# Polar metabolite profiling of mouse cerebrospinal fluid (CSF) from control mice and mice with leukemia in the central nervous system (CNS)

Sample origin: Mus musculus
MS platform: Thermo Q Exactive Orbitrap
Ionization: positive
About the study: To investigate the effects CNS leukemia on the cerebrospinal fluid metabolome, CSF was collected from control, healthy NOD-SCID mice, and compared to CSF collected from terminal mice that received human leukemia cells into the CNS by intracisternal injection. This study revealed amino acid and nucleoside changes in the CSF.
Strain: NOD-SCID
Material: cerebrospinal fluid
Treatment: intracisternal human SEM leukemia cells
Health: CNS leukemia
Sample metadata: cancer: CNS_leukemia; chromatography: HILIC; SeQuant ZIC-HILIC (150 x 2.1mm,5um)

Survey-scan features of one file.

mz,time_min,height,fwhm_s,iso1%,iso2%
289.150,8.36,9.5e5,11,-,-
247.128,8.36,7.7e5,21,-,-
163.071,8.36,7.1e5,35,-,-
261.144,8.36,6.0e5,6,-,-
279.118,8.39,1.4e6,19,-,-
86.096,8.39,9.1e5,22,-,-
343.160,8.39,5.7e5,17,-,-
302.105,8.39,4.9e5,17,-,-
346.160,8.39,3.6e5,8,-,-
266.123,8.42,7.0e5,11,-,-
351.139,8.42,3.3e5,22,-,-
98.096,8.42,3.3e5,11,-,-
335.144,8.42,3.0e5,59,-,-
203.074,8.44,2.0e6,19,-,-
258.097,8.44,8.5e5,56,-,-
203.144,8.44,8.4e5,11,-,-
243.047,8.44,7.8e5,16,-,-
186.053,8.44,7.6e5,13,-,-
194.117,8.44,6.9e5,639,-,-
375.082,8.44,6.4e5,10,-,-
203.081,8.44,5.8e5,11,-,-
176.128,8.44,5.3e5,14,-,-
155.010,8.44,4.3e5,10,-,-
174.087,8.47,2.2e6,17,-,-
149.034,8.47,2.1e6,14,-,-
109.039,8.47,1.3e6,14,-,-
347.088,8.47,1.0e6,11,-,-
208.071,8.47,5.7e5,13,-,-
247.139,8.47,4.9e5,11,-,-
168.042,8.47,4.8e5,10,-,-
323.116,8.47,3.9e5,13,-,-
212.212,8.47,3.0e5,10,-,-
112.087,8.47,2.7e5,6,-,-
204.063,8.49,2.5e6,14,-,-
123.055,8.49,2.3e6,21,-,-
203.058,8.49,2.3e6,11,-,-
247.057,8.49,1.9e6,13,-,-
203.079,8.49,1.1e6,11,-,-
185.047,8.49,8.5e5,13,-,-
202.989,8.49,8.5e5,10,-,-
216.050,8.49,8.3e5,35,-,-
241.129,8.49,5.9e5,14,-,-
414.102,8.49,4.5e5,17,-,-
306.013,8.49,3.4e5,11,-,-
140.126,8.49,3.4e5,73,-,-
263.095,8.49,3.2e5,67,-,-
114.055,8.52,2.4e6,63,-,-
127.050,8.52,1.4e6,29,-,-
286.091,8.52,1.3e6,33,-,-
299.086,8.52,1.0e6,30,-,-
565.998,8.52,8.0e5,14,-,-
268.081,8.52,7.2e5,13,-,-
328.103,8.52,6.5e5,17,-,-
263.024,8.52,6.2e5,13,-,-
221.065,8.52,4.3e5,13,-,-
151.050,8.52,4.2e5,8,-,-
195.061,8.52,3.6e5,13,-,-
376.087,8.52,3.4e5,17,-,-
276.071,8.55,2.4e6,32,-,-
181.061,8.55,2.4e6,13,-,-
334.112,8.55,1.9e6,63,-,-
160.060,8.55,1.9e6,29,-,-
158.045,8.55,1.8e6,63,-,-
196.060,8.55,1.5e6,22,-,-
305.097,8.55,1.5e6,27,-,-
361.171,8.55,1.3e6,14,-,-
359.107,8.55,1.2e6,33,-,-
319.004,8.55,1.1e6,13,-,-
324.091,8.55,1.0e6,46,-,-
85.028,8.55,9.5e5,27,-,-
356.097,8.55,4.8e5,10,-,-
214.082,8.55,4.2e5,11,-,-
384.091,8.55,4.1e5,40,-,-
432.112,8.55,3.6e5,16,-,-
245.076,8.57,2.0e6,73,-,-
319.113,8.57,1.2e6,70,-,-
241.081,8.57,1.1e6,19,-,-
315.080,8.57,1.1e6,19,-,-
289.102,8.57,1.0e6,49,-,-
72.044,8.57,7.4e5,52,-,-
303.049,8.57,7.1e5,10,-,-
254.069,8.57,7.1e5,11,-,-
377.118,8.57,6.9e5,29,-,-
120.061,8.57,6.3e5,13,-,-
295.084,8.57,5.3e5,68,-,-
279.090,8.57,5.0e5,32,-,-
149.023,8.57,4.5e5,89,-,-
182.044,8.57,4.4e5,11,-,-
368.118,8.57,4.3e5,10,-,-
233.149,8.57,4.3e5,10,-,-
287.123,8.60,2.5e6,6,-,-
199.107,8.60,2.2e6,6,-,-
233.113,8.60,2.1e6,6,-,-
257.112,8.60,2.1e6,6,-,-
153.066,8.60,2.0e6,16,-,-
292.113,8.60,2.0e6,8,-,-
286.139,8.60,1.9e6,6,-,-
197.092,8.60,1.9e6,10,-,-
305.133,8.60,1.8e6,10,-,-
291.118,8.60,1.7e6,62,-,-
303.118,8.60,1.7e6,44,-,-
239.066,8.60,1.7e6,24,-,-
139.086,8.60,1.6e6,13,-,-
188.091,8.60,1.3e6,17,-,-
285.107,8.60,1.3e6,24,-,-
121.076,8.60,1.2e6,10,-,-
331.112,8.60,1.2e6,30,-,-
103.039,8.60,1.2e6,17,-,-
179.081,8.60,1.1e6,21,-,-
263.123,8.60,1.1e6,25,-,-
331.043,8.60,1.1e6,10,-,-
244.092,8.60,1.1e6,22,-,-
212.103,8.60,1.1e6,6,-,-
188.055,8.60,1.0e6,30,-,-
211.071,8.60,1.0e6,16,-,-
226.081,8.60,1.0e6,14,-,-
287.086,8.60,9.7e5,29,-,-
200.103,8.60,9.6e5,25,-,-
333.128,8.60,8.8e5,102,-,-
258.079,8.60,8.8e5,36,-,-
272.087,8.60,8.5e5,27,-,-
376.134,8.60,8.0e5,49,-,-
246.108,8.60,8.0e5,10,-,-
148.087,8.60,7.6e5,22,-,-
297.097,8.60,7.5e5,14,-,-
273.071,8.60,6.5e5,17,-,-
307.113,8.60,6.4e5,25,-,-
357.139,8.60,6.1e5,13,-,-
330.129,8.60,6.0e5,27,-,-
286.055,8.60,5.8e5,13,-,-
170.081,8.60,5.7e5,16,-,-
208.060,8.60,5.6e5,49,-,-
302.097,8.60,5.5e5,10,-,-
337.123,8.60,4.9e5,24,-,-
262.103,8.60,4.9e5,14,-,-
255.060,8.60,4.7e5,10,-,-
218.102,8.60,4.2e5,41,-,-
277.102,8.63,2.1e6,24,-,-
86.060,8.63,2.0e6,14,-,-
270.108,8.63,1.3e6,11,-,-
404.118,8.63,7.7e5,29,-,-
329.097,8.63,7.5e5,52,-,-
87.044,8.63,6.9e5,21,-,-
233.084,8.63,6.9e5,44,-,-
312.128,8.63,6.6e5,30,-,-
452.139,8.63,5.6e5,48,-,-
420.113,8.63,5.2e5,25,-,-
144.138,8.63,4.9e5,95,-,-
168.065,8.65,2.4e6,14,-,-
244.081,8.65,2.1e6,32,-,-
360.091,8.65,1.9e6,22,-,-
320.097,8.65,1.7e6,25,-,-
392.118,8.65,1.7e6,48,-,-
205.118,8.65,1.6e6,14,-,-
319.076,8.65,1.5e6,11,-,-
150.055,8.65,1.5e6,27,-,-
223.092,8.65,1.4e6,14,-,-
352.123,8.65,1.3e6,46,-,-
346.124,8.65,1.3e6,16,-,-
276.107,8.65,1.3e6,22,-,-
165.066,8.65,1.2e6,21,-,-
294.117,8.65,1.1e6,22,-,-
175.071,8.65,1.1e6,29,-,-
364.123,8.65,1.0e6,35,-,-
338.107,8.65,9.6e5,43,-,-
335.107,8.65,8.9e5,19,-,-
346.112,8.65,8.7e5,24,-,-
349.076,8.65,8.1e5,11,-,-
344.097,8.65,7.6e5,30,-,-
166.050,8.65,7.3e5,33,-,-
287.075,8.65,6.8e5,38,-,-
414.102,8.65,6.6e5,8,-,-
374.107,8.65,6.4e5,90,-,-
343.113,8.65,5.7e5,22,-,-
376.123,8.65,5.4e5,46,-,-
140.034,8.65,5.1e5,16,-,-
257.065,8.68,2.2e6,13,-,-
333.080,8.68,1.8e6,11,-,-
246.097,8.68,1.7e6,68,-,-
174.039,8.68,1.6e6,21,-,-
304.102,8.68,1.6e6,46,-,-
187.107,8.68,1.6e6,13,-,-
407.081,8.68,1.5e6,25,-,-
380.118,8.68,1.4e6,27,-,-
278.124,8.68,1.3e6,17,-,-
114.091,8.68,1.2e6,24,-,-
246.060,8.68,1.2e6,19,-,-
306.081,8.68,1.0e6,29,-,-
338.097,8.68,8.6e5,16,-,-
304.065,8.68,7.3e5,19,-,-
347.107,8.68,7.1e5,49,-,-
403.097,8.68,6.9e5,33,-,-
185.044,8.68,6.7e5,29,-,-
305.086,8.68,6.5e5,10,-,-
514.139,8.68,5.8e5,11,-,-
333.092,8.68,5.7e5,16,-,-
434.128,8.68,5.3e5,38,-,-
373.123,8.68,5.3e5,19,-,-
405.112,8.68,5.3e5,11,-,-
357.080,8.68,5.2e5,17,-,-
